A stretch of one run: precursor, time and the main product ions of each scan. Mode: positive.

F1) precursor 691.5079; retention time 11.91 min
[505.3376, 100]
[447.2978, 82]
[496.3312, 74]
[679.4642, 73]
[563.3828, 69]
[621.4203, 66]
[554.3728, 55]
[525.3525, 51]
[583.3970, 47]
[233.1748, 47]

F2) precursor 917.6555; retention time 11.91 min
[175.1339, 100]
[679.4609, 56]
[233.1770, 53]
[291.2184, 50]
[737.5063, 47]
[117.0930, 46]
[157.1250, 44]
[447.2931, 43]
[496.3261, 36]
[853.5968, 36]

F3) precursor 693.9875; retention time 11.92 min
[679.4603, 100]
[389.2527, 99]
[505.3362, 97]
[447.2964, 96]
[583.3936, 80]
[496.3310, 73]
[554.3758, 68]
[563.3753, 67]
[621.4211, 64]
[525.3503, 64]

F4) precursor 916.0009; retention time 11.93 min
[117.0915, 100]
[175.1342, 86]
[853.5867, 67]
[233.1758, 65]
[505.3362, 51]
[157.1237, 46]
[621.4182, 46]
[737.5016, 45]
[467.3139, 43]
[795.5487, 40]

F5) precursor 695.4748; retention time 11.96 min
[695.4738, 100]
[505.3353, 42]
[496.3324, 41]
[583.3961, 40]
[467.3090, 39]
[621.4253, 38]
[679.4624, 37]
[447.2958, 36]
[554.3741, 36]
[438.2864, 34]

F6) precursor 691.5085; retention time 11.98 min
[447.2940, 100]
[679.4583, 87]
[505.3359, 76]
[496.3313, 74]
[621.4172, 72]
[563.3774, 70]
[467.3122, 68]
[438.2887, 53]
[525.3564, 49]
[554.3740, 47]

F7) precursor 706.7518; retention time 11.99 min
[447.2901, 100]
[175.1329, 88]
[445.2812, 75]
[467.3141, 72]
[387.2345, 72]
[115.0779, 68]
[583.3865, 65]
[389.2522, 64]
[619.4048, 62]
[409.2661, 59]

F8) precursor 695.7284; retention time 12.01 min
[695.7250, 100]
[496.3326, 60]
[525.3505, 59]
[554.3724, 56]
[583.3928, 52]
[438.2883, 52]
[679.4654, 46]
[447.2924, 44]
[389.2502, 43]
[467.3067, 39]

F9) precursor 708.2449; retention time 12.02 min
[706.2343, 100]
[706.4792, 51]
[706.7319, 39]
[705.9773, 26]
[445.2760, 24]
[117.0911, 19]
[115.0745, 18]
[496.3279, 18]
[525.3513, 14]
[467.3075, 14]

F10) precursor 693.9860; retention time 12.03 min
[679.4612, 100]
[496.3305, 100]
[447.2928, 99]
[525.3515, 95]
[409.2676, 89]
[467.3083, 89]
[505.3383, 88]
[554.3720, 82]
[583.3917, 78]
[496.8324, 74]

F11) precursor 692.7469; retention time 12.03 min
[438.2870, 100]
[447.2911, 92]
[467.3093, 92]
[496.3293, 87]
[554.3715, 86]
[583.3940, 80]
[525.3488, 80]
[679.4609, 80]
[621.4202, 77]
[612.4127, 76]

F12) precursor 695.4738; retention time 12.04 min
[695.4755, 100]
[467.3102, 29]
[554.3707, 26]
[525.3508, 25]
[409.2681, 25]
[679.4604, 24]
[525.8533, 23]
[583.3896, 22]
[496.3300, 22]
[447.2941, 22]

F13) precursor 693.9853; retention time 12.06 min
[496.3282, 100]
[438.2878, 93]
[467.3101, 80]
[525.3499, 80]
[583.3921, 78]
[409.2668, 77]
[679.4585, 77]
[447.2930, 72]
[554.3715, 66]
[641.4332, 66]

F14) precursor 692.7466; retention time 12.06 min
[525.3502, 100]
[409.2662, 95]
[447.2934, 95]
[583.3925, 90]
[438.2867, 87]
[554.3699, 86]
[467.3079, 85]
[679.4624, 84]
[505.3329, 83]
[496.3289, 79]

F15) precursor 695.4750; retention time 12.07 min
[695.4756, 100]
[525.3505, 20]
[438.2877, 19]
[467.3100, 19]
[554.3723, 18]
[496.3290, 18]
[583.3917, 17]
[612.4136, 16]
[447.2941, 15]
[467.8107, 15]

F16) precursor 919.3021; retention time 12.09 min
[919.3026, 100]
[496.3304, 13]
[525.3490, 9]
[438.2855, 9]
[554.3704, 8]
[380.2471, 8]
[467.3089, 8]
[186.1232, 8]
[612.4133, 7]
[525.8505, 7]

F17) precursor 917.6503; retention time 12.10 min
[467.3092, 100]
[525.3500, 74]
[554.3719, 68]
[612.4125, 62]
[409.2663, 62]
[583.3925, 62]
[438.2913, 61]
[447.2947, 60]
[496.3242, 54]
[911.6298, 53]

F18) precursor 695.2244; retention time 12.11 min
[695.2231, 100]
[467.3072, 5]
[554.3732, 5]
[409.2659, 5]
[583.3970, 5]
[496.3299, 5]
[525.3513, 4]
[438.2867, 4]
[612.4131, 3]
[380.2468, 3]

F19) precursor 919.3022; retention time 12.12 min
[919.3020, 100]
[612.4122, 7]
[496.3286, 6]
[438.2887, 5]
[525.3530, 5]
[467.3098, 4]
[226.9525, 4]
[583.3986, 4]
[641.4311, 4]
[554.3690, 4]

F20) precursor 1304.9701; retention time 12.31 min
[701.9610, 100]
[703.9596, 43]
[683.9501, 20]
[1304.9703, 17]
[702.9650, 15]
[711.9572, 10]
[685.9503, 7]
[704.9634, 4]
[684.9633, 3]
[713.9538, 2]

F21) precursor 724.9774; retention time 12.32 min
[701.9605, 100]
[703.9597, 49]
[683.9537, 24]
[711.9575, 18]
[702.9623, 15]
[681.9567, 14]
[582.0180, 10]
[685.9526, 8]
[704.9617, 6]
[637.9501, 5]

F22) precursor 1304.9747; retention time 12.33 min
[701.9606, 100]
[703.9591, 38]
[683.9503, 19]
[1304.9681, 19]
[711.9551, 12]
[685.9479, 10]
[702.9664, 9]
[704.9623, 5]
[713.9654, 3]
[684.9554, 2]

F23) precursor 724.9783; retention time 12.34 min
[701.9601, 100]
[703.9614, 46]
[683.9571, 25]
[702.9611, 17]
[711.9551, 16]
[582.0172, 9]
[681.9523, 9]
[602.0272, 7]
[713.9567, 7]
[685.9430, 6]

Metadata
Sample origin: Mus musculus
Mass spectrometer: impact
Method: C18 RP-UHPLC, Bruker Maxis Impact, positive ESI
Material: caecum tissue
Health: healthy
Extract: methanol-water (1:1)
Dataset: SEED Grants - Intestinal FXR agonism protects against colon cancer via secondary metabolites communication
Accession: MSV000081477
